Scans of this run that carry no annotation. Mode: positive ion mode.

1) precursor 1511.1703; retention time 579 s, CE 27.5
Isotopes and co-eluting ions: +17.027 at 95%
>50%	184.0739
<15%	185.0773

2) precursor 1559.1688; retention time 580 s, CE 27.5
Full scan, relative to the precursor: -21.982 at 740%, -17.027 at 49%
>50%	146.9822, 592.5305, 623.5024, 775.5975
15-50%	184.0739, 570.5501, 601.5233, 716.5224, 747.4919, 806.5672

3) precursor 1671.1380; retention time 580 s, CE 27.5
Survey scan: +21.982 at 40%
>50%	184.0738
<15%	124.9997

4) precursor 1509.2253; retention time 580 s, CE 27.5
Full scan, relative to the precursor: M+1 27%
>50%	184.0738
15-50%	185.0774
<15%	125.0005, 186.0780

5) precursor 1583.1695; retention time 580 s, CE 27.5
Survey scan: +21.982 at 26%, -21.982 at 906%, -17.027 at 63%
>50%	146.9821, 592.5305, 647.5023, 648.5068
15-50%	593.5363, 716.5205, 771.4943, 772.5003, 775.6002, 830.5700

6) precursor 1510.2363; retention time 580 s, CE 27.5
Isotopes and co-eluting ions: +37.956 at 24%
>50%	184.0738
<15%	125.0004, 185.0775, 186.0788

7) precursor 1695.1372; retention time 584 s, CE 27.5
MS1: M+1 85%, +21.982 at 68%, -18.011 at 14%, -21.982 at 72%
>50%	184.0739
15-50%	146.9821, 623.5079, 624.5046
<15%	602.5288, 747.4963, 806.5683, 807.5768, 1412.0023, 1452.0841

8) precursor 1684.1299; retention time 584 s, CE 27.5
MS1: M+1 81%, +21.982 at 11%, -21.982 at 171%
>50%	146.9825, 570.5491, 592.5314, 716.5276
15-50%	286.9935, 387.1163, 533.7961, 775.6019, 1450.9888
<15%	309.9632

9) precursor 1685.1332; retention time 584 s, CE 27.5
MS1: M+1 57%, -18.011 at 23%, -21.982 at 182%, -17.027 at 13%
>50%	146.9822, 592.5304, 716.5245, 775.5912
15-50%	146.9924, 570.5495, 593.5334, 717.5265, 776.6089, 1489.6040

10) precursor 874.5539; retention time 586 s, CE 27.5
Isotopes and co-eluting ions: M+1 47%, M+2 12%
>50%	146.9822, 623.5027
15-50%	86.0967, 601.5143, 747.4952, 806.5692
<15%	71.0857, 91.9504, 353.3444, 557.1597

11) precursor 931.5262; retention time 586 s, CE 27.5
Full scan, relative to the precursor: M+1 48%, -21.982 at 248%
>50%	286.9911
15-50%	931.5290
<15%	91.9486, 91.9550, 268.9819, 305.0020, 485.2036

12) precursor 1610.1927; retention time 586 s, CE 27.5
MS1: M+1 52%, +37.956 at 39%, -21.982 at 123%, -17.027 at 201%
>50%	146.9816, 592.5342, 673.5209, 674.5223, 716.5235, 775.5938
15-50%	570.5493, 768.9301, 797.5039, 1593.6836

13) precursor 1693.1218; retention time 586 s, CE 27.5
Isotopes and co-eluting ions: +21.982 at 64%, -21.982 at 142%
>50%	146.9814, 623.4985, 747.5045
15-50%	318.2633, 775.5889, 806.5742, 1355.5762
<15%	118.7910, 232.3994

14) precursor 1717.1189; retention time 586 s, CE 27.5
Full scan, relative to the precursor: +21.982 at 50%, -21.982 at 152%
>50%	146.9817, 623.5033, 624.5076, 647.4979
15-50%	592.5320, 779.0920, 830.5755, 860.5009, 1454.6213, 1709.8489

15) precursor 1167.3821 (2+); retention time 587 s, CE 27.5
>50%	592.5341, 623.5067, 716.5248, 775.5948
15-50%	593.5353, 747.4968, 776.6083, 806.5674, 1988.3854, 2056.7173

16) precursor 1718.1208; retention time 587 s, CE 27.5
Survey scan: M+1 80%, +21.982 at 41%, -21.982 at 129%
>50%	146.9815, 647.5076
15-50%	145.7275, 187.4410, 334.0622, 337.8541, 477.3001, 603.6000, 1512.5314, 1517.2345

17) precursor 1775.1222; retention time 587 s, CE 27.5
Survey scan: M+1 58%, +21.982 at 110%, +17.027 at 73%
>50%	146.9823, 158.0535, 158.1486, 162.5016, 296.4248, 303.1505, 341.3068, 442.1360, 450.8736, 806.5683

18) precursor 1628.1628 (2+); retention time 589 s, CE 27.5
>50%	258.7476, 263.0728, 502.2928, 635.5046, 748.6573, 776.6028, 806.5679, 863.2122, 972.1512, 1161.1002

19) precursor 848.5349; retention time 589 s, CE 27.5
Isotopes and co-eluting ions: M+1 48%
>50%	146.9823, 597.4875
15-50%	86.0967, 91.9503, 162.9565, 575.5052, 721.4773, 780.5486
<15%	184.0736, 613.7853

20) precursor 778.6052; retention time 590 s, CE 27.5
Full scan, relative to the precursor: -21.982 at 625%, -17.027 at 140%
>50%	146.9822
15-50%	86.0966, 91.9508, 184.0739, 573.5608, 595.5382
<15%	54.0107, 76.9481, 148.9872, 492.6782

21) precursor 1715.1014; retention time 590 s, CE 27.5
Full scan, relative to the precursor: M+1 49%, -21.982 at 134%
>50%	146.9819, 623.5052
15-50%	145.0728, 178.9599, 183.3116, 231.9905, 240.6865, 447.8845, 514.4182, 527.1392

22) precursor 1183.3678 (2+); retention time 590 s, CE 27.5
>50%	623.5018, 716.5211, 775.5970, 806.5720, 907.3878, 1026.2489, 1170.6886, 2332.3899
15-50%	212.8035, 356.6483

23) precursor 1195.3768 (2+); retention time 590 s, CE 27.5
>50%	385.9084, 401.3422, 687.1453, 716.5330, 747.4930, 1108.1205, 1778.5153, 1952.8702, 2296.8208
15-50%	382.5852

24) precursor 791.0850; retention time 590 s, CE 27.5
>50%	86.0966, 91.9483, 146.9823, 184.0741
15-50%	91.9540, 104.8588, 162.9556, 213.8047, 555.7125

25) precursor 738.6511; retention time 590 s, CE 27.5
>50%	184.0739
15-50%	91.9499
<15%	145.0916, 432.1654

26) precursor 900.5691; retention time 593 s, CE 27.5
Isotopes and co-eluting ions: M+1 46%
>50%	146.9823, 649.5179
15-50%	86.0966, 91.9498, 627.5311, 773.5109, 832.5770
<15%	178.2052, 205.0261, 635.5001

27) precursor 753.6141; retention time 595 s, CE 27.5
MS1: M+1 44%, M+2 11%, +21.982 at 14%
>50%	184.0740
<15%	86.0968

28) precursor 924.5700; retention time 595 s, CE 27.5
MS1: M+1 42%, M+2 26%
>50%	673.5215
15-50%	86.0971, 91.9489, 91.9551, 146.9823, 651.5389, 797.5085, 897.0867
<15%	69.9468, 594.7665

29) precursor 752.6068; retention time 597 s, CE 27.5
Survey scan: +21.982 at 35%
>50%	184.0740
<15%	86.0967

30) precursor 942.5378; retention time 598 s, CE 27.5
>50%	91.9529, 623.4965
15-50%	86.0962, 146.9822, 747.4962
<15%	728.3068

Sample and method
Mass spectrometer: Thermo Q Exactive Orbitrap
Run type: pooled QC
Sample: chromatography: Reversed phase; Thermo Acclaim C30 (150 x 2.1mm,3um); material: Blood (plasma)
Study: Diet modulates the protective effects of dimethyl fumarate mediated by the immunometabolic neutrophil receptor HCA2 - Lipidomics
